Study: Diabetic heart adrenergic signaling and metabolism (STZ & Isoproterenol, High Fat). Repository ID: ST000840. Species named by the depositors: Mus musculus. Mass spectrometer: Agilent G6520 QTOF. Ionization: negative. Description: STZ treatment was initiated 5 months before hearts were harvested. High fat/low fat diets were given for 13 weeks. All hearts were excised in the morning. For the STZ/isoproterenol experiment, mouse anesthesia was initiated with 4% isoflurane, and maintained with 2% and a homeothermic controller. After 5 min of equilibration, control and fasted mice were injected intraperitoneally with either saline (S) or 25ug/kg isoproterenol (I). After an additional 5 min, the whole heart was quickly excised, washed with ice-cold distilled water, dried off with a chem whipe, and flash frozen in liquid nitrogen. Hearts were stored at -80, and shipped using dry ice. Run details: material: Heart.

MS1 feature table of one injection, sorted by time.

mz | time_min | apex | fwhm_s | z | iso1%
270.905 | 17.27 | 9.2e2 | 22 | - | -
327.017 | 17.28 | 7.6e2 | 13 | - | -
177.039 | 17.28 | 6.1e2 | 16 | - | -
132.869 | 17.28 | 6.1e2 | 19 | - | -
365.232 | 17.28 | 6.0e2 | 11 | - | -
1009.997 | 17.28 | 5.8e2 | 8 | - | -
501.270 | 17.30 | 9.3e2 | 49 | - | -
582.368 | 17.30 | 6.0e2 | 37 | - | -
174.955 | 17.32 | 1.3e3 | 12 | - | -
293.893 | 17.32 | 1.2e3 | 30 | - | -
390.256 | 17.32 | 1.2e3 | 59 | - | -
233.060 | 17.32 | 9.0e2 | 10 | - | -
347.212 | 17.32 | 6.4e2 | 55 | - | -
503.281 | 17.33 | 1.3e3 | 14 | - | -
444.239 | 17.33 | 7.3e2 | 15 | - | -
253.021 | 17.33 | 6.5e2 | 13 | - | -
465.254 | 17.35 | 6.2e2 | 22 | - | -
1122.019 | 17.37 | 9.2e2 | 74 | - | -
673.356 | 17.37 | 7.1e2 | 24 | - | -
294.892 | 17.38 | 1.1e3 | 21 | - | -
339.034 | 17.38 | 8.3e2 | 42 | - | -
446.242 | 17.38 | 5.8e2 | 17 | - | -
174.960 | 17.40 | 1.2e3 | 11 | - | -
197.808 | 17.40 | 9.5e2 | 22 | - | -
416.270 | 17.40 | 9.0e2 | 27 | - | -
958.241 | 17.40 | 7.8e2 | 11 | - | -
473.279 | 17.42 | 1.1e3 | 23 | - | -
257.820 | 17.42 | 9.2e2 | 115 | - | -
423.275 | 17.43 | 9.5e2 | 125 | - | -
132.927 | 17.43 | 6.1e2 | 24 | - | -
938.998 | 17.45 | 9.4e2 | 92 | - | -
338.897 | 17.45 | 5.7e2 | 19 | - | -
515.292 | 17.47 | 8.7e2 | 21 | - | -
174.987 | 17.47 | 7.8e2 | 14 | - | -
197.959 | 17.48 | 6.5e2 | 23 | - | -
132.984 | 17.48 | 6.0e2 | 11 | - | -
270.904 | 17.50 | 1.1e3 | 11 | - | -
491.264 | 17.50 | 7.8e2 | 8 | - | -
419.273 | 17.52 | 6.8e2 | 21 | - | -
418.243 | 17.52 | 5.9e2 | 25 | - | -
1015.994 | 17.53 | 6.5e2 | 47 | - | -
162.840 | 17.55 | 1.1e3 | 157 | - | -
444.242 | 17.55 | 8.0e2 | 21 | - | -
490.293 | 17.55 | 6.7e2 | 31 | - | -
150.940 | 17.55 | 6.1e2 | 33 | - | -
289.910 | 17.57 | 1.3e3 | 103 | - | -
517.282 | 17.57 | 6.9e2 | 18 | - | -
233.060 | 17.60 | 9.2e2 | 9 | - | -
278.157 | 17.60 | 8.2e2 | 9 | - | -
260.918 | 17.62 | 7.1e2 | 12 | - | -
146.027 | 17.62 | 6.3e2 | 21 | - | -
327.018 | 17.63 | 1.0e3 | 17 | - | -
197.808 | 17.63 | 8.8e2 | 16 | - | -
637.348 | 17.63 | 5.9e2 | 19 | - | -
505.276 | 17.65 | 7.9e2 | 12 | - | -
155.948 | 17.67 | 1.1e3 | 23 | - | -
136.891 | 17.67 | 8.6e2 | 15 | - | -
259.921 | 17.67 | 8.3e2 | 115 | - | -
477.270 | 17.68 | 7.3e2 | 11 | - | -
1010.007 | 17.68 | 6.4e2 | 23 | - | -
275.105 | 17.68 | 6.0e2 | 28 | - | -
253.020 | 17.68 | 5.8e2 | 11 | - | -
476.334 | 17.70 | 1.1e3 | 102 | - | -
515.289 | 17.70 | 7.2e2 | 18 | - | -
132.986 | 17.70 | 6.4e2 | 16 | - | -
365.225 | 17.70 | 5.8e2 | 7 | - | -
289.910 | 17.73 | 1.2e3 | 41 | - | -
221.842 | 17.73 | 6.1e2 | 11 | - | -
235.113 | 17.73 | 5.7e2 | 23 | - | -
473.280 | 17.75 | 1.1e3 | 73 | - | -
197.809 | 17.75 | 9.7e2 | 23 | - | -
416.269 | 17.75 | 8.8e2 | 15 | - | -
195.811 | 17.75 | 7.5e2 | 36 | - | -
278.152 | 17.75 | 6.3e2 | 9 | - | -
581.368 | 17.78 | 1.3e3 | 89 | - | -
257.925 | 17.78 | 1.1e3 | 119 | - | -
345.091 | 17.78 | 1.1e3 | 48 | - | -
327.022 | 17.78 | 7.5e2 | 17 | - | -
215.914 | 17.78 | 6.2e2 | 105 | - | -
448.277 | 17.80 | 7.2e2 | 16 | - | -
409.285 | 17.80 | 6.7e2 | 8 | - | -
116.954 | 17.82 | 1.3e3 | 37 | - | -
637.345 | 17.82 | 6.1e2 | 21 | - | -
967.000 | 17.82 | 5.9e2 | 77 | - | -
364.238 | 17.83 | 7.9e2 | 39 | - | -
465.251 | 17.83 | 6.4e2 | 8 | - | -
582.364 | 17.83 | 6.2e2 | 18 | - | -
339.032 | 17.83 | 6.1e2 | 15 | - | -
470.256 | 17.85 | 7.9e2 | 50 | - | -
309.101 | 17.87 | 8.6e2 | 23 | - | -
459.309 | 17.87 | 8.3e2 | 46 | - | -
275.109 | 17.87 | 6.0e2 | 15 | - | -
418.228 | 17.88 | 7.6e2 | 6 | - | -
136.892 | 17.90 | 8.5e2 | 43 | - | -
141.017 | 17.90 | 6.5e2 | 30 | - | -
293.889 | 17.91 | 1.1e3 | 6 | - | -
263.009 | 17.91 | 9.4e2 | 13 | - | -
297.823 | 17.93 | 1.3e3 | 60 | - | -
255.233 | 17.93 | 1.3e3 | 53 | - | -
423.278 | 17.93 | 1.1e3 | 15 | - | -
419.272 | 17.93 | 7.7e2 | 8 | - | -
505.275 | 17.93 | 7.1e2 | 7 | - | -
211.932 | 17.93 | 6.2e2 | 42 | - | -
416.272 | 17.95 | 6.4e2 | 6 | - | -
283.264 | 17.96 | 9.9e2 | 87 | - | -
444.238 | 17.96 | 7.5e2 | 10 | - | -
448.268 | 17.96 | 6.0e2 | 8 | - | -
249.040 | 18.00 | 8.8e2 | 27 | - | -
174.062 | 18.00 | 6.6e2 | 6 | - | -
505.283 | 18.00 | 6.3e2 | 9 | - | -
255.235 | 18.01 | 9.0e2 | 6 | - | -
416.266 | 18.01 | 7.2e2 | 5 | - | -
278.153 | 18.03 | 5.9e2 | 14 | - | -
423.274 | 18.05 | 9.7e2 | 54 | - | -
289.908 | 18.05 | 9.7e2 | 10 | - | -
247.045 | 18.06 | 1.3e3 | 50 | - | -
294.891 | 18.06 | 1.1e3 | 29 | - | -
274.054 | 18.06 | 9.4e2 | 74 | - | -
270.900 | 18.06 | 8.4e2 | 13 | - | -
418.240 | 18.06 | 8.1e2 | 29 | - | -
346.881 | 18.08 | 8.2e2 | 33 | - | -
444.244 | 18.08 | 7.3e2 | 6 | - | -
339.036 | 18.08 | 7.1e2 | 27 | - | -
327.019 | 18.08 | 6.8e2 | 10 | - | -
176.897 | 18.10 | 1.0e3 | 19 | - | -
501.268 | 18.10 | 9.7e2 | 38 | - | -
409.280 | 18.10 | 6.8e2 | 25 | - | -
505.276 | 18.10 | 6.4e2 | 17 | - | -
290.908 | 18.11 | 1.1e3 | 103 | - | -
504.306 | 18.11 | 8.0e2 | 14 | - | -
195.909 | 18.11 | 7.9e2 | 20 | - | -
255.823 | 18.11 | 7.7e2 | 46 | - | -
515.287 | 18.11 | 5.9e2 | 7 | - | -
255.234 | 18.13 | 1.1e3 | 44 | - | -
448.275 | 18.13 | 6.3e2 | 8 | - | -
347.209 | 18.13 | 6.1e2 | 25 | - | -
195.812 | 18.15 | 7.7e2 | 30 | - | -
275.106 | 18.15 | 6.7e2 | 22 | - | -
432.265 | 18.16 | 8.1e2 | 16 | - | -
307.145 | 18.18 | 5.7e2 | 10 | - | -
138.940 | 18.20 | 7.6e2 | 37 | - | -
470.255 | 18.20 | 6.9e2 | 26 | - | -
448.282 | 18.20 | 6.6e2 | 6 | - | -
991.955 | 18.20 | 6.0e2 | 73 | - | -
711.941 | 18.21 | 9.1e2 | 160 | - | -
235.923 | 18.21 | 9.1e2 | 115 | - | -
440.874 | 18.21 | 6.2e2 | 29 | - | -
390.253 | 18.23 | 1.2e3 | 52 | - | -
294.890 | 18.25 | 1.1e3 | 38 | - | -
263.007 | 18.26 | 1.0e3 | 31 | - | -
270.896 | 18.26 | 9.8e2 | 7 | - | -
938.998 | 18.26 | 9.1e2 | 161 | - | -
515.281 | 18.26 | 6.9e2 | 12 | - | -
517.281 | 18.26 | 6.5e2 | 39 | - | -
120.039 | 18.26 | 6.2e2 | 13 | - | -
501.269 | 18.28 | 9.0e2 | 31 | - | -
275.111 | 18.28 | 6.3e2 | 9 | - | -
380.905 | 18.28 | 6.2e2 | 11 | - | -
198.903 | 18.28 | 5.9e2 | 50 | - | -
329.031 | 18.30 | 1.3e3 | 12 | - | -
293.892 | 18.31 | 1.4e3 | 81 | - | -
503.280 | 18.31 | 1.2e3 | 4 | - | -
444.243 | 18.31 | 7.5e2 | 35 | - | -
309.104 | 18.33 | 8.4e2 | 5 | - | -
416.269 | 18.33 | 7.7e2 | 25 | 1 | 45
211.080 | 18.33 | 6.1e2 | 16 | - | -
263.115 | 18.35 | 1.1e3 | 14 | - | -
248.973 | 18.35 | 6.8e2 | 10 | - | -
488.286 | 18.36 | 1.2e3 | 54 | - | -
490.297 | 18.36 | 1.1e3 | 22 | - | -
515.287 | 18.36 | 7.4e2 | 25 | - | -
327.016 | 18.36 | 6.3e2 | 15 | - | -
1040.035 | 18.38 | 6.6e2 | 122 | - | -
275.116 | 18.40 | 8.3e2 | 8 | - | -
195.906 | 18.40 | 8.2e2 | 28 | - | -
338.895 | 18.40 | 7.4e2 | 37 | - | -
448.277 | 18.40 | 7.1e2 | 11 | - | -
603.961 | 18.41 | 1.2e3 | 52 | - | -
197.808 | 18.41 | 7.9e2 | 37 | - | -
419.270 | 18.41 | 7.6e2 | 15 | - | -
432.264 | 18.43 | 7.4e2 | 28 | - | -
277.132 | 18.43 | 6.7e2 | 8 | - | -
216.913 | 18.43 | 6.6e2 | 34 | - | -
141.017 | 18.43 | 6.2e2 | 39 | - | -
513.292 | 18.43 | 6.1e2 | 32 | - | -
472.255 | 18.43 | 5.8e2 | 10 | - | -
257.925 | 18.45 | 1.2e3 | 37 | - | -
211.076 | 18.46 | 5.9e2 | 17 | - | -
259.923 | 18.48 | 8.9e2 | 19 | - | -
197.958 | 18.48 | 6.8e2 | 22 | - | -
617.348 | 18.48 | 6.7e2 | 41 | - | -
442.868 | 18.48 | 5.8e2 | 61 | - | -
247.049 | 18.51 | 1.2e3 | 10 | - | -
233.101 | 18.51 | 8.0e2 | 9 | - | -
465.248 | 18.51 | 7.7e2 | 22 | - | -
462.273 | 18.53 | 1.2e3 | 63 | - | -
162.840 | 18.53 | 1.1e3 | 12 | - | -
459.304 | 18.53 | 6.9e2 | 22 | - | -
216.917 | 18.53 | 6.0e2 | 21 | - | -
321.193 | 18.53 | 5.8e2 | 14 | - | -
